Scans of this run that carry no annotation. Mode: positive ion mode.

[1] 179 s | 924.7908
m/z	I(rel) [%]
187.0530	4
227.0887	4
305.1473	5
379.1460	5
413.1046	4
491.9074	4
572.5840	5
602.9047	7
644.9261	5
672.8360	4
677.9764	6
758.1249	7
922.0078	100
922.1606	5
922.7696	4
923.0115	24

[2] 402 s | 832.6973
m/z	I(rel) [%]
117.0867	12
118.9115	10
125.0009	16
135.0039	11
177.0463	13
184.0724	100
185.0732	19
186.0789	15
347.1762	11
359.1602	13
360.9369	10
366.0610	11
371.1638	15
399.1829	15
414.0459	12
463.3321	12
506.8098	14
518.9875	14
521.1591	17
532.8369	15
533.2132	11
540.7725	10
550.9297	10
574.8400	9
585.1858	14
620.8365	11
631.1268	11
647.5983	9
648.6105	10
659.5972	9
676.3769	11
688.6434	10
717.8574	12
751.0031	10
759.0435	9
815.3668	13

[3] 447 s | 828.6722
m/z	I(rel) [%]
86.0979	10
138.0559	5
170.0153	6
184.0731	100
185.0779	9
246.8618	4
306.8296	5
313.2701	4
399.9574	7
400.8246	4
417.8241	5
466.0528	4
467.8484	6
469.8025	5
513.8598	5
518.9192	4
551.2139	6
578.7974	5
623.7369	4
626.8487	4
633.9360	5
652.6055	5
687.6156	13
688.6436	5
700.7407	4
705.2682	6
728.7310	4
749.8533	4

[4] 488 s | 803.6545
m/z	I(rel) [%]
81.0676	10
99.1139	6
120.0782	7
135.0023	9
140.0813	8
176.0633	8
184.0720	100
185.0759	13
315.0315	6
332.2314	8
358.8996	7
398.2335	10
415.1218	8
426.7780	7
427.8135	7
437.1523	8
459.2239	7
460.0379	6
475.0603	6
483.3326	6
502.4905	8
506.4955	6
520.3641	7
608.0778	7
654.7139	6
660.6633	7
661.6010	16
662.6217	14
769.4890	7
774.6757	6
781.6628	9
788.4747	8
801.5118	7
801.6412	6
801.6919	7
803.6625	9

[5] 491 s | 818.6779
m/z	I(rel) [%]
86.0943	6
96.9215	7
104.1074	8
111.1117	8
125.0018	6
133.1004	6
149.1528	7
171.1161	7
178.0050	6
180.8943	5
184.0729	100
185.0765	16
186.0751	6
198.0747	7
219.1311	6
269.1834	9
284.9220	6
287.0197	6
302.8349	7
302.9560	8
370.2756	6
412.3728	6
441.7911	5
467.8571	5
478.3423	8
529.8809	6
551.1254	5
602.8303	6
631.5461	7
632.5748	6
633.5796	11
636.7172	5
706.4885	6
756.1705	5
814.5435	6
818.6763	6

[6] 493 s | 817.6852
m/z	I(rel) [%]
81.8967	7
95.0866	8
159.1197	8
170.0644	9
184.0724	100
184.1077	8
185.0712	14
205.0794	8
221.1391	7
238.1814	7
256.9767	5
264.2678	8
272.9830	6
296.9719	7
369.3386	5
401.1985	10
406.1591	6
444.9635	6
509.2689	7
513.0621	9
523.0887	6
525.7518	5
542.8632	8
549.4926	5
556.2796	5
562.4150	5
564.5054	6
606.5545	8
633.5781	13
634.5764	8
634.6265	6
638.5637	6
673.5972	5
675.6074	11
703.6268	8
717.6113	5

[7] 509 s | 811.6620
m/z	I(rel) [%]
97.0997	7
120.9638	9
146.9854	10
158.8893	9
162.0490	6
184.0733	100
185.0776	7
202.1353	7
206.0658	8
207.9987	12
208.0538	11
215.0537	6
226.9504	9
274.0518	6
282.1704	7
321.9355	8
342.3040	7
355.0616	6
371.1750	7
420.0091	6
444.6747	7
477.8294	8
478.7554	7
561.5013	8
583.1483	6
625.5157	6
627.5284	7
629.5444	7
631.8658	6
657.3116	8
674.6044	7
715.6643	6
718.6295	9
743.5904	7
780.5528	7
808.6050	7

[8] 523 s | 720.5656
m/z	I(rel) [%]
97.0976	22
145.9170	19
155.0065	19
173.0247	12
179.1736	12
184.0741	100
239.8994	13
245.2213	18
254.0500	18
254.8363	19
256.8236	17
329.0071	15
331.1742	18
339.2942	14
339.9097	12
380.9583	17
384.3258	12
399.2139	11
413.3011	16
430.0244	15
432.9231	17
435.1263	15
483.3851	12
494.2097	14
515.4376	20
515.9206	13
537.5219	12
577.5270	16
579.6245	15
601.4976	17
604.5242	14
604.5682	12
605.5505	28
605.6489	15
606.5517	16
660.0503	12

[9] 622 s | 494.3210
m/z	I(rel) [%]
101.0351	8
101.0691	9
105.0649	9
109.0988	15
147.1143	14
176.0609	8
177.0118	9
177.0329	9
177.0700	7
184.8861	9
190.0168	8
197.8453	10
198.0495	8
213.0092	12
217.1255	12
219.0043	9
238.9922	8
245.8385	10
253.0421	46
253.1544	10
254.0480	10
301.1318	8
305.8937	8
307.0874	8
309.1060	100
310.1078	37
310.8752	8
312.8446	10
327.1083	7
365.1662	48
366.1684	12
383.1839	11
400.7968	7
421.2412	11
439.3210	8
452.3452	7

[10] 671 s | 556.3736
m/z	I(rel) [%]
152.0088	26
177.1127	34
184.8833	29
184.9887	31
190.0218	25
195.1196	30
204.9765	29
205.0448	35
218.9192	63
219.0654	28
222.0650	31
223.0614	26
226.9468	100
235.0192	34
239.1452	27
242.2881	26
258.9205	31
293.1367	33
295.1635	28
295.9035	30
304.9687	31
305.0034	29
305.9484	28
312.2111	31
320.9509	27
338.3497	24
350.9149	26
358.9480	33
360.1618	34
365.2310	29
385.1791	29
469.1379	27
509.5236	28
524.3752	40
553.2398	26
554.3978	25

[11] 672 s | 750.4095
m/z	I(rel) [%]
237.1157	4
282.0742	4
709.3834	100
710.3865	48
711.3844	45
712.3869	23
747.4940	6
748.4925	7

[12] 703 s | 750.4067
m/z	I(rel) [%]
104.0038	9
127.1479	11
132.9855	10
142.9450	10
145.0945	9
157.1223	9
158.9641	14
176.0264	9
176.0686	11
232.9032	11
264.8594	10
270.9699	10
301.1347	12
312.0465	9
315.9530	10
324.8521	10
342.8737	13
343.8609	11
361.1438	9
371.3391	10
409.9898	11
413.1879	9
418.9742	11
428.8914	9
452.9534	10
461.4160	9
465.0142	10
491.0417	9
504.5110	9
604.5338	9
708.4860	11
709.3783	100
710.3831	66
711.3765	82
712.3829	50
747.4959	12

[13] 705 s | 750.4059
m/z	I(rel) [%]
115.1010	10
157.1174	8
177.1307	9
178.9024	8
203.1271	14
216.9217	10
226.9568	9
229.1477	7
240.9166	8
247.1241	7
267.1031	7
287.9598	9
294.9098	7
319.2053	7
363.2930	7
375.2185	8
381.0439	7
382.3255	7
409.0286	9
447.7901	7
451.9389	7
516.9599	7
544.9308	10
654.3278	7
689.1119	8
693.3622	9
709.3016	9
709.3871	100
709.4730	11
710.3834	31
710.4933	10
711.3834	59
712.3870	44
747.4993	13
748.5553	8
750.3989	18

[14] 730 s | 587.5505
m/z	I(rel) [%]
120.9795	14
132.9878	13
147.0116	12
162.9946	11
163.1165	14
191.0263	16
193.0400	14
198.8557	11
206.9911	12
208.0736	12
216.9249	25
218.0459	11
218.9186	25
223.9563	14
226.9471	13
236.9679	11
246.1374	12
251.9062	12
255.1569	13
258.9337	20
278.1406	12
309.1911	11
338.3136	11
345.3222	15
352.0856	19
393.1915	14
397.1789	14
426.9094	12
464.3286	14
481.2153	12
501.3770	12
529.3403	13
584.0121	16
584.5931	19
585.5280	15
587.5529	100

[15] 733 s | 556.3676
m/z	I(rel) [%]
87.0522	40
89.0567	49
117.0885	38
133.9891	46
135.0035	34
135.1005	49
140.9034	37
147.0766	34
158.9603	44
166.0619	43
176.0736	43
203.1336	47
206.8908	67
216.9201	75
219.1214	34
226.8420	39
226.9511	100
268.9935	50
281.1554	41
283.0051	43
288.9214	37
289.0702	38
295.9104	46
328.1996	43
344.8787	47
352.8951	35
358.9368	38
377.2460	51
381.9323	47
414.1417	37
415.2954	35
416.8931	39
418.2010	35
420.8830	74
553.8292	38
554.5265	41

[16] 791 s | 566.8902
m/z	I(rel) [%]
90.9728	12
128.9362	6
140.9578	11
149.0481	5
158.9617	20
162.0594	10
184.8916	6
190.9218	13
206.8993	11
216.9257	17
218.9244	6
221.1419	12
223.1418	6
226.9498	100
230.0390	9
231.0683	12
242.8456	6
244.9411	11
282.2864	8
283.3030	13
298.1478	12
307.1565	9
307.8467	10
310.3076	18
327.2282	11
333.1486	15
371.1667	10
374.6985	11
385.1718	11
429.0272	15
442.1246	8
445.2441	11
497.1084	9
512.9987	8
549.1754	10
564.3773	9

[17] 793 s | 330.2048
m/z	I(rel) [%]
47.0061	12
83.0611	12
84.0534	15
91.0530	10
107.0574	26
111.0509	8
124.0861	100
125.0750	14
125.0919	12
134.0699	9
148.0853	71
149.0701	7
150.0620	9
151.0841	9
165.1125	65
165.1427	9
166.1005	12
166.1163	22
172.0791	10
190.0770	7
190.1020	11
191.0896	8
196.0958	8
202.1379	13
207.1228	40
230.1382	10
231.1411	8
240.2680	14
250.0734	10
252.1652	10
253.1226	10
270.1657	9
271.8576	7
283.1427	8
285.2204	11
328.2722	8

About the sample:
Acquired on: maXis
Run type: blank
Dataset: 3D WinCF Tubes
Keywords: cystic fibrosis
MassIVE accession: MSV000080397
